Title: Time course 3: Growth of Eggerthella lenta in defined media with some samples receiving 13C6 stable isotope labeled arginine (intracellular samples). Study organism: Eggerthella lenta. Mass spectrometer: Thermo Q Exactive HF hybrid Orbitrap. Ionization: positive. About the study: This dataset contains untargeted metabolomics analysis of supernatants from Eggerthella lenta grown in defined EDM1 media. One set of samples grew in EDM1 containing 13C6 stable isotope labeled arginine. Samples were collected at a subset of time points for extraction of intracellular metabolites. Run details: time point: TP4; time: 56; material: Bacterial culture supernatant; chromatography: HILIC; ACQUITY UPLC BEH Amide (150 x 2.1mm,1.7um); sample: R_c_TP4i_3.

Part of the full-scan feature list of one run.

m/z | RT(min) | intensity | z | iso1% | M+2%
181.1227 | 1.07 | 3.7e5 | - | - | -
431.8241 | 1.07 | 3.4e5 | - | - | -
240.1962 | 1.07 | 3.3e5 | - | - | -
368.3161 | 1.07 | 2.9e5 | - | - | -
137.9877 | 1.07 | 2.7e5 | - | - | -
136.0758 | 1.07 | 1.9e5 | - | - | -
114.9671 | 1.07 | 1.9e5 | - | - | -
144.9726 | 1.07 | 1.7e5 | - | - | -
182.9393 | 1.07 | 1.5e5 | - | - | -
413.3735 | 1.07 | 1.5e5 | - | - | -
394.3528 | 1.07 | 1.2e5 | - | - | -
590.4264 | 1.08 | 5.7e5 | - | - | -
214.0300 | 1.08 | 5.7e5 | - | - | -
121.1013 | 1.08 | 5.0e5 | - | - | -
182.9755 | 1.08 | 4.4e5 | - | - | -
224.1859 | 1.08 | 4.1e5 | - | - | -
101.0598 | 1.08 | 3.3e5 | - | - | -
105.0700 | 1.08 | 2.9e5 | - | - | -
393.2862 | 1.08 | 2.6e5 | - | - | -
113.0598 | 1.08 | 2.0e5 | - | - | -
160.9695 | 1.08 | 2.0e5 | - | - | -
255.1591 | 1.08 | 1.3e5 | - | - | -
214.1445 | 1.08 | 5.6e5 | - | - | -
141.9884 | 1.08 | 1.8e5 | - | - | -
197.0011 | 1.08 | 1.6e5 | - | - | -
183.0301 | 1.08 | 1.4e5 | - | - | -
145.0137 | 1.08 | 1.3e5 | - | - | -
716.5519 | 1.09 | 4.9e5 | - | - | -
294.1912 | 1.09 | 4.0e5 | - | - | -
292.2764 | 1.10 | 4.5e5 | - | - | -
246.1704 | 1.10 | 4.4e5 | - | - | -
732.5474 | 1.11 | 6.0e5 | - | - | -
352.3211 | 1.11 | 4.9e5 | - | - | -
463.3428 | 1.11 | 4.4e5 | - | - | -
182.9929 | 1.11 | 4.1e5 | - | - | -
211.1331 | 1.11 | 4.0e5 | - | - | -
183.1019 | 1.11 | 3.9e5 | - | - | -
474.2491 | 1.11 | 3.5e5 | - | - | -
268.2116 | 1.11 | 3.0e5 | - | - | -
229.1438 | 1.11 | 2.9e5 | - | - | -
155.1068 | 1.11 | 2.8e5 | - | - | -
410.2747 | 1.11 | 2.2e5 | - | - | -
430.3888 | 1.12 | 5.8e5 | - | - | -
117.0911 | 1.12 | 5.7e5 | - | - | -
172.1335 | 1.12 | 5.6e5 | - | - | -
210.1706 | 1.12 | 5.5e5 | - | - | -
309.3266 | 1.12 | 5.3e5 | - | - | -
73.0649 | 1.12 | 5.3e5 | - | - | -
419.3166 | 1.12 | 5.3e5 | - | - | -
163.9905 | 1.12 | 5.2e5 | - | - | -
289.2487 | 1.12 | 4.8e5 | - | - | -
416.3738 | 1.12 | 4.7e5 | - | - | -
182.1905 | 1.12 | 4.6e5 | - | - | -
95.0856 | 1.12 | 3.9e5 | - | - | -
111.0203 | 1.12 | 3.8e5 | - | - | -
270.3163 | 1.12 | 3.4e5 | - | - | -
115.0754 | 1.12 | 3.3e5 | - | - | -
492.3646 | 1.12 | 3.2e5 | - | - | -
109.1012 | 1.12 | 3.0e5 | - | - | -
318.1905 | 1.12 | 2.7e5 | - | - | -
304.8920 | 1.12 | 2.4e5 | - | - | -
137.0961 | 1.12 | 2.1e5 | - | - | -
184.9894 | 1.12 | 2.1e5 | - | - | -
408.7874 | 1.12 | 2.0e5 | - | - | -
224.1283 | 1.12 | 1.8e5 | - | - | -
314.8499 | 1.12 | 1.4e5 | - | - | -
130.1591 | 1.12 | 6.1e5 | - | - | -
313.3213 | 1.12 | 4.7e5 | - | - | -
170.1175 | 1.12 | 4.7e5 | - | - | -
84.0809 | 1.12 | 4.1e5 | - | - | -
184.1336 | 1.12 | 3.6e5 | - | - | -
105.0448 | 1.12 | 3.5e5 | - | - | -
170.0271 | 1.12 | 3.0e5 | - | - | -
272.2947 | 1.12 | 2.9e5 | - | - | -
184.5399 | 1.12 | 2.8e5 | - | - | -
111.0441 | 1.12 | 2.7e5 | - | - | -
128.0707 | 1.12 | 2.7e5 | - | - | -
215.1044 | 1.12 | 2.6e5 | - | - | -
224.2008 | 1.12 | 2.5e5 | - | - | -
120.0809 | 1.12 | 2.4e5 | - | - | -
592.3726 | 1.12 | 2.3e5 | - | - | -
88.1121 | 1.12 | 2.0e5 | - | - | -
110.5218 | 1.12 | 1.5e5 | - | - | -
119.0716 | 1.12 | 1.5e5 | - | - | -
181.0261 | 1.13 | 5.8e5 | - | - | -
212.1649 | 1.13 | 5.4e5 | - | - | -
230.1756 | 1.13 | 5.4e5 | - | - | -
141.9533 | 1.13 | 4.3e5 | - | - | -
185.9835 | 1.13 | 2.6e5 | - | - | -
86.0601 | 1.13 | 2.6e5 | - | - | -
112.0757 | 1.13 | 2.3e5 | - | - | -
181.1700 | 1.13 | 1.9e5 | - | - | -
133.1054 | 1.13 | 1.8e5 | - | - | -
220.1330 | 1.13 | 1.4e5 | - | - | -
200.0744 | 1.13 | 1.4e5 | - | - | -
141.9697 | 1.13 | 1.4e5 | - | - | -
223.1545 | 1.14 | 3.5e5 | - | - | -
248.8629 | 1.14 | 1.5e5 | - | - | -
309.8951 | 1.14 | 1.2e5 | - | - | -
144.9499 | 1.14 | 1.0e5 | - | - | -
